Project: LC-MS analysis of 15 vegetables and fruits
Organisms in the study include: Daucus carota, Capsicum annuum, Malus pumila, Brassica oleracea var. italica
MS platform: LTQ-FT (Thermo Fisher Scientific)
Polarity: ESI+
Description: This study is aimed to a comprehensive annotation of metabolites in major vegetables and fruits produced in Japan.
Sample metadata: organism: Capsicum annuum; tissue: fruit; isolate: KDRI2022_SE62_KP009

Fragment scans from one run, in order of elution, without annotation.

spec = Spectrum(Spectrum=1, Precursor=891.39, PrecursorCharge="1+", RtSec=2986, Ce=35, mass=np.array([279.30, 308.04, 345.06, 354.35, 515.20, 547.65, 599.53, 652.84, 711.28, 771.35]), int=np.array([88, 73, 25, 54, 46, 34, 23, 48, 100, 58]))

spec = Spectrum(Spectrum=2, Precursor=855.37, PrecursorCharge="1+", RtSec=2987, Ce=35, mass=np.array([281.15, 283.09, 373.31, 445.33, 446.31, 532.38, 566.35, 567.56, 658.16, 694.42]), int=np.array([21, 33, 17, 25, 38, 28, 40, 38, 20, 100]))

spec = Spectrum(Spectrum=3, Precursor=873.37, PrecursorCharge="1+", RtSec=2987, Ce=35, mass=np.array([348.30, 349.30, 392.19, 393.21, 394.17, 446.19, 536.25, 829.31, 830.48, 856.38]), int=np.array([49, 42, 100, 59, 25, 48, 29, 54, 41, 39]))

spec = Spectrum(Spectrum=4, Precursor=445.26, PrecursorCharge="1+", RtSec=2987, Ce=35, mass=np.array([159.07, 227.27, 255.25, 265.15, 281.17, 283.13, 301.15, 409.21, 417.34, 427.25]), int=np.array([8, 11, 46, 25, 8, 100, 10, 13, 10, 48]))

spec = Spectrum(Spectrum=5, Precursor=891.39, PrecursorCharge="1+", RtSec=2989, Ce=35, mass=np.array([321.40, 451.30, 672.90, 693.29, 729.08, 770.24, 855.46, 860.25, 862.53, 873.03]), int=np.array([83, 34, 42, 39, 31, 29, 46, 28, 53, 100]))

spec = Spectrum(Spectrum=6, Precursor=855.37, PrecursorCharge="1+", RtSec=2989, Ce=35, mass=np.array([410.21, 445.34, 446.24, 514.34, 531.53, 532.27, 567.45, 658.06, 694.30, 838.50]), int=np.array([23, 49, 29, 22, 21, 20, 33, 20, 100, 41]))

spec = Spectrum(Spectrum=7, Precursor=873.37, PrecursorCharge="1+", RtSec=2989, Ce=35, mass=np.array([348.22, 349.22, 392.28, 393.29, 446.39, 712.24, 829.49, 830.45, 855.58, 856.34]), int=np.array([15, 24, 100, 53, 25, 16, 29, 39, 27, 40]))

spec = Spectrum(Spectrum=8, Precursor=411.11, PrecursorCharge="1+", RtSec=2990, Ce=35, mass=np.array([159.21, 183.91, 231.04, 281.95, 357.19, 364.94, 367.24, 382.26, 391.95, 392.96]), int=np.array([18, 14, 20, 14, 13, 27, 14, 24, 36, 100]))

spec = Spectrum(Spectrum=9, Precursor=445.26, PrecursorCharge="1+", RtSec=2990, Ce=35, mass=np.array([161.03, 213.01, 227.12, 255.16, 265.15, 281.23, 283.12, 301.26, 409.11, 427.26]), int=np.array([10, 16, 13, 41, 23, 11, 100, 14, 10, 53]))

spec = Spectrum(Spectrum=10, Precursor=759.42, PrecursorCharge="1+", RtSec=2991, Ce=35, mass=np.array([287.17, 538.15, 579.26, 597.34, 610.38, 613.32, 669.23, 699.12, 715.40, 723.64]), int=np.array([18, 46, 34, 42, 17, 92, 24, 100, 64, 18]))

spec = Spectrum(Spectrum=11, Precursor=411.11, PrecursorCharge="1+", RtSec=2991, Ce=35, mass=np.array([119.10, 229.19, 231.10, 284.38, 311.31, 367.49, 380.24, 392.44, 393.35, 402.68]), int=np.array([18, 20, 25, 26, 20, 27, 21, 100, 92, 35]))

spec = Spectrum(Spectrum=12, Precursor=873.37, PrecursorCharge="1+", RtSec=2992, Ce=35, mass=np.array([287.19, 348.27, 350.22, 392.28, 393.20, 446.37, 728.61, 829.53, 855.40, 856.38]), int=np.array([29, 62, 21, 100, 61, 39, 21, 68, 34, 62]))

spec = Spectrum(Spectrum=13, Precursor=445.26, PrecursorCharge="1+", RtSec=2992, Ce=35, mass=np.array([201.13, 209.17, 213.06, 227.11, 255.23, 265.17, 283.26, 301.28, 409.26, 427.29]), int=np.array([11, 8, 9, 13, 44, 25, 100, 13, 15, 67]))

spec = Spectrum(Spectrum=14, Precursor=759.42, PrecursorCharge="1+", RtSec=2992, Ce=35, mass=np.array([305.04, 332.34, 451.38, 580.13, 598.40, 609.35, 614.27, 672.44, 741.52, 742.34]), int=np.array([65, 35, 49, 40, 97, 90, 100, 46, 45, 65]))

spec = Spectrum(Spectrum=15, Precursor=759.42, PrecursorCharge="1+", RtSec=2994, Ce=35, mass=np.array([287.28, 391.11, 553.17, 579.73, 597.37, 613.25, 699.36, 715.20, 732.34, 741.39]), int=np.array([17, 72, 26, 30, 82, 100, 86, 51, 25, 44]))

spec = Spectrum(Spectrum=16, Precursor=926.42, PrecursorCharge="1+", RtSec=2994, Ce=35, mass=np.array([335.12, 568.74, 583.32, 655.31, 669.59, 781.08, 819.66, 851.30]), int=np.array([40, 50, 78, 48, 100, 88, 28, 46]))

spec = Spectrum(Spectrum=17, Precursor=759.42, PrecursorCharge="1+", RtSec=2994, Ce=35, mass=np.array([225.20, 452.20, 467.92, 553.48, 598.32, 614.10, 670.16, 698.10, 700.43, 742.18]), int=np.array([12, 15, 19, 21, 19, 100, 14, 20, 28, 28]))

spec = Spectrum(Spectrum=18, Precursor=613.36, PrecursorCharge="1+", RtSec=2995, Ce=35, mass=np.array([331.15, 391.07, 451.06, 467.16, 493.19, 523.27, 549.33, 553.22, 569.14, 595.46]), int=np.array([21, 100, 18, 5, 10, 36, 5, 75, 14, 8]))

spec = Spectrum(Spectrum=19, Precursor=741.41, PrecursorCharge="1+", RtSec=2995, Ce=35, mass=np.array([288.27, 295.55, 324.38, 344.25, 467.50, 474.49, 512.20, 533.53, 558.40, 723.24]), int=np.array([38, 39, 47, 84, 39, 42, 35, 37, 39, 100]))

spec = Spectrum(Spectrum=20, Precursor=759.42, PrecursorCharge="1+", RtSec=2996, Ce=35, mass=np.array([271.19, 391.10, 451.19, 613.17, 614.22, 639.40, 669.22, 670.17, 699.27, 741.38]), int=np.array([22, 50, 18, 100, 31, 23, 28, 27, 92, 24]))

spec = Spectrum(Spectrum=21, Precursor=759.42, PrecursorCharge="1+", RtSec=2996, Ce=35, mass=np.array([270.16, 603.14, 613.25, 614.34, 688.09, 698.38, 700.32, 701.07, 742.41, 744.95]), int=np.array([16, 17, 55, 33, 15, 23, 59, 22, 100, 27]))

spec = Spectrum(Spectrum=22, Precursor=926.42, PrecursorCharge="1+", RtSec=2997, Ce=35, mass=np.array([463.27, 495.42, 692.62, 745.29, 781.60, 866.10, 926.43]), int=np.array([19, 33, 24, 30, 100, 30, 37]))

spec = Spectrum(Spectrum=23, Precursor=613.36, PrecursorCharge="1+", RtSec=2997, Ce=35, mass=np.array([289.01, 331.12, 347.25, 391.18, 407.24, 451.21, 493.24, 523.12, 553.31, 595.18]), int=np.array([7, 33, 8, 100, 7, 17, 6, 21, 78, 10]))

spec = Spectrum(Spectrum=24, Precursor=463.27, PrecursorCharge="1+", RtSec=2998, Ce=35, mass=np.array([184.95, 187.12, 227.19, 255.23, 265.26, 273.20, 283.16, 301.10, 427.26, 445.23]), int=np.array([7, 9, 21, 65, 12, 11, 85, 74, 20, 100]))

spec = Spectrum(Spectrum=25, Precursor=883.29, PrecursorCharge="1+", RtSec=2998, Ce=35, mass=np.array([268.26, 288.11, 519.28, 557.48, 614.47, 635.19, 721.18, 847.17, 856.15, 865.49]), int=np.array([38, 27, 30, 50, 17, 32, 100, 24, 35, 63]))

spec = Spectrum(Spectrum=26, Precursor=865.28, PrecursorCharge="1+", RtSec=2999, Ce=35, mass=np.array([662.40, 703.25, 741.13, 758.30, 805.47, 811.22, 816.27, 846.58, 847.41, 854.34]), int=np.array([27, 22, 16, 49, 30, 56, 33, 43, 100, 20]))

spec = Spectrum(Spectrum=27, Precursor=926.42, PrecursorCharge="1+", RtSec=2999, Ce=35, mass=np.array([283.21, 509.45, 675.04, 698.44, 743.14, 764.49, 781.59, 871.35]), int=np.array([31, 58, 27, 30, 100, 22, 66, 58]))

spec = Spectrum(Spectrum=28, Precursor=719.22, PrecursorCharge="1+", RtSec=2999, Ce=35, mass=np.array([270.33, 293.08, 659.58, 663.47, 675.22, 682.43, 701.24, 702.64, 709.48, 719.05]), int=np.array([100, 67, 38, 38, 57, 58, 45, 34, 48, 51]))

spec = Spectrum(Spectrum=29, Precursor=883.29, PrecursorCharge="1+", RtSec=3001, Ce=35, mass=np.array([449.30, 485.38, 490.98, 520.48, 640.01, 703.22, 721.65, 737.09, 808.08, 839.64]), int=np.array([62, 56, 47, 47, 44, 44, 38, 60, 41, 100]))

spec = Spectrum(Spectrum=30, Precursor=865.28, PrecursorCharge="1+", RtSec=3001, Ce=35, mass=np.array([300.16, 469.49, 498.94, 535.32, 539.64, 742.48, 791.02, 846.08, 847.13, 862.47]), int=np.array([28, 50, 32, 52, 88, 27, 32, 35, 100, 45]))

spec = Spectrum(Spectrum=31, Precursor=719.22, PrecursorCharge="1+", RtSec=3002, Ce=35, mass=np.array([411.41, 527.01, 553.39, 557.37, 579.26, 591.23, 629.26, 682.96, 690.22, 701.39]), int=np.array([37, 41, 58, 94, 32, 58, 35, 56, 40, 100]))

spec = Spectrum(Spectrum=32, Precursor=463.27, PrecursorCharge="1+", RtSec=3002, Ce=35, mass=np.array([228.23, 255.19, 256.17, 283.18, 284.17, 301.22, 302.23, 428.37, 445.35, 446.34]), int=np.array([9, 38, 56, 10, 55, 25, 42, 13, 17, 100]))

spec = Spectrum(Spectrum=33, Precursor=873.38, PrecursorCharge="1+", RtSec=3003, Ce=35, mass=np.array([287.13, 348.30, 392.18, 393.21, 445.18, 535.18, 693.26, 829.58, 854.41, 855.30]), int=np.array([43, 45, 100, 36, 26, 71, 32, 27, 45, 61]))

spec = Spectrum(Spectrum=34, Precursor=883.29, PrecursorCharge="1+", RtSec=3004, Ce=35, mass=np.array([611.27, 683.08, 715.69, 717.42, 720.29, 736.44, 772.08, 824.19, 865.39, 882.94]), int=np.array([14, 21, 23, 14, 11, 20, 27, 100, 42, 17]))

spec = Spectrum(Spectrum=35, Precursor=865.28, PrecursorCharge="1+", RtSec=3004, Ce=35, mass=np.array([490.62, 535.26, 694.06, 719.27, 745.42, 754.31, 772.27, 802.89, 811.21, 847.43]), int=np.array([55, 81, 47, 60, 47, 100, 52, 77, 47, 96]))

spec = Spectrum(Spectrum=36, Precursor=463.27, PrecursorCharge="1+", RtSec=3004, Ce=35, mass=np.array([227.16, 255.16, 256.16, 283.19, 284.15, 301.14, 302.26, 428.36, 445.40, 446.31]), int=np.array([11, 30, 50, 42, 55, 28, 55, 10, 23, 100]))

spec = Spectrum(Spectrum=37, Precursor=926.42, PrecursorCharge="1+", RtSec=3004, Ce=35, mass=np.array([282.31, 447.03, 632.47, 675.42, 693.84, 694.47, 890.65, 895.27, 904.94, 926.73]), int=np.array([41, 32, 33, 100, 35, 33, 93, 78, 31, 50]))

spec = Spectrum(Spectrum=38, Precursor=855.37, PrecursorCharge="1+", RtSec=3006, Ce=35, mass=np.array([283.27, 301.12, 391.33, 445.27, 531.35, 657.49, 675.32, 693.30, 819.30, 837.29]), int=np.array([16, 14, 15, 100, 30, 16, 20, 82, 15, 31]))

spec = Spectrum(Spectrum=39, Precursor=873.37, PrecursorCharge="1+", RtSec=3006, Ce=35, mass=np.array([287.08, 348.19, 392.16, 445.28, 535.19, 693.23, 711.20, 828.29, 854.33, 855.31]), int=np.array([64, 33, 87, 41, 82, 32, 51, 29, 28, 100]))

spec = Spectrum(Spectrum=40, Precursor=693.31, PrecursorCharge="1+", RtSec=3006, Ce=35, mass=np.array([241.19, 255.16, 265.18, 283.22, 445.39, 513.13, 531.28, 607.29, 657.22, 675.41]), int=np.array([33, 28, 33, 87, 100, 33, 66, 28, 45, 72]))

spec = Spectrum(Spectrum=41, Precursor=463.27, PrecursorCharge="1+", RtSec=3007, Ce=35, mass=np.array([255.10, 256.17, 266.24, 274.20, 283.07, 284.23, 301.20, 302.31, 428.38, 446.12]), int=np.array([32, 72, 11, 9, 29, 74, 32, 54, 11, 100]))

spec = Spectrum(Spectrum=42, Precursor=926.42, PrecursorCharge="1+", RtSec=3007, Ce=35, mass=np.array([363.42, 428.25, 446.23, 496.31, 513.65, 694.03, 778.53, 781.51, 856.29, 909.64]), int=np.array([46, 30, 36, 75, 33, 80, 62, 68, 100, 31]))

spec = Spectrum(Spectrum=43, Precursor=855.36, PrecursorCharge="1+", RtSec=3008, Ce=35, mass=np.array([283.09, 427.32, 445.30, 513.11, 531.23, 607.15, 675.29, 693.19, 819.21, 837.40]), int=np.array([31, 22, 88, 12, 23, 15, 25, 100, 21, 31]))

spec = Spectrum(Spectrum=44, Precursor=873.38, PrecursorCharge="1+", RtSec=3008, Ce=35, mass=np.array([287.10, 392.20, 445.17, 535.16, 554.24, 693.08, 711.37, 828.51, 854.46, 855.29]), int=np.array([56, 70, 52, 100, 26, 37, 37, 33, 27, 72]))

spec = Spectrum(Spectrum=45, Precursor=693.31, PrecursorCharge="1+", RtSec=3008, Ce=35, mass=np.array([255.20, 283.22, 391.25, 409.28, 427.40, 445.29, 513.24, 531.27, 657.28, 675.30]), int=np.array([29, 55, 19, 18, 24, 100, 22, 58, 20, 55]))

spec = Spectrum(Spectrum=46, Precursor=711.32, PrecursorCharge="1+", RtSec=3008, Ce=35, mass=np.array([282.68, 290.21, 309.51, 375.22, 381.14, 463.36, 579.21, 588.03, 657.29, 693.42]), int=np.array([56, 100, 45, 93, 64, 50, 43, 68, 75, 61]))

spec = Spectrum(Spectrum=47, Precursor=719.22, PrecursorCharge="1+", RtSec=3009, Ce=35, mass=np.array([200.90, 319.16, 390.29, 532.12, 556.17, 627.31, 670.33, 683.13, 686.27, 700.11]), int=np.array([70, 60, 85, 60, 100, 52, 72, 52, 73, 61]))

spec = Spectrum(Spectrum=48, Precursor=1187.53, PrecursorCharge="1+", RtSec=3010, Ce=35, mass=np.array([598.81, 876.05, 975.92, 1075.85, 1143.31]), int=np.array([35, 28, 74, 100, 35]))

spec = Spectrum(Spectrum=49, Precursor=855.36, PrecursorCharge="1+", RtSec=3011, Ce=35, mass=np.array([255.22, 283.12, 427.23, 445.23, 531.29, 657.34, 675.21, 693.26, 819.28, 837.11]), int=np.array([14, 24, 12, 60, 21, 23, 20, 100, 13, 30]))

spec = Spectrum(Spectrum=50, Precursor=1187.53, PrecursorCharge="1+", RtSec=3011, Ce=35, mass=np.array([722.22, 794.58, 883.36, 906.50, 1014.78, 1026.43, 1122.36, 1144.71, 1170.56, 1187.51]), int=np.array([20, 29, 19, 46, 38, 19, 100, 37, 29, 71]))

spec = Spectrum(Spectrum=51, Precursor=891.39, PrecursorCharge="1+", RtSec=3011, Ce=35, mass=np.array([306.16, 687.03, 691.25, 729.43, 760.32, 815.64, 834.16, 858.44, 859.38, 860.04]), int=np.array([12, 6, 8, 8, 10, 10, 8, 100, 99, 7]))

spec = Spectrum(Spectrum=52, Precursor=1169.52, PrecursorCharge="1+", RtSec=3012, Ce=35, mass=np.array([517.21, 802.24, 910.45, 1103.41, 1125.28]), int=np.array([22, 25, 43, 9, 100]))

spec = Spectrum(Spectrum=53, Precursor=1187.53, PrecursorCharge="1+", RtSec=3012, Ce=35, mass=np.array([1187.77]), int=np.array([100]))

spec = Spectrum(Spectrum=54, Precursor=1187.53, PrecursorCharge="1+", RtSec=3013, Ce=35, mass=np.array([811.38, 832.38, 1041.29, 1187.87]), int=np.array([24, 82, 51, 100]))

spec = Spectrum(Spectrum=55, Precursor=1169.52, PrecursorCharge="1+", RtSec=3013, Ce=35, mass=np.array([1089.63, 1125.42]), int=np.array([91, 100]))

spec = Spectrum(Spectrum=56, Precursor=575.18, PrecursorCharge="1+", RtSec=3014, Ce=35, mass=np.array([267.19, 267.80, 325.31, 412.40, 503.75, 520.18, 532.13, 556.20, 557.31, 558.97]), int=np.array([36, 31, 50, 56, 48, 48, 30, 65, 100, 33]))

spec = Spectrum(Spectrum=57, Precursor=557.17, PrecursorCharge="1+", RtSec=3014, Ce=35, mass=np.array([232.07, 324.00, 475.78, 494.26, 495.71, 512.52, 521.04, 529.22, 538.33, 539.19]), int=np.array([27, 24, 23, 36, 41, 46, 23, 30, 33, 100]))

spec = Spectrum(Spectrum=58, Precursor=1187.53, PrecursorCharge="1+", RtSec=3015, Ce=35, mass=np.array([583.40, 862.23, 1155.70]), int=np.array([90, 100, 64]))

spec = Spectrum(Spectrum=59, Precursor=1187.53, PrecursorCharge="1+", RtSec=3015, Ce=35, mass=np.array([479.11, 583.54, 1007.15, 1057.38, 1143.64, 1170.39]), int=np.array([38, 25, 27, 13, 100, 15]))

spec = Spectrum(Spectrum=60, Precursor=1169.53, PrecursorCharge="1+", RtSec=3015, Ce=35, mass=np.array([595.26, 741.28, 1007.09, 1039.20]), int=np.array([100, 55, 42, 58]))
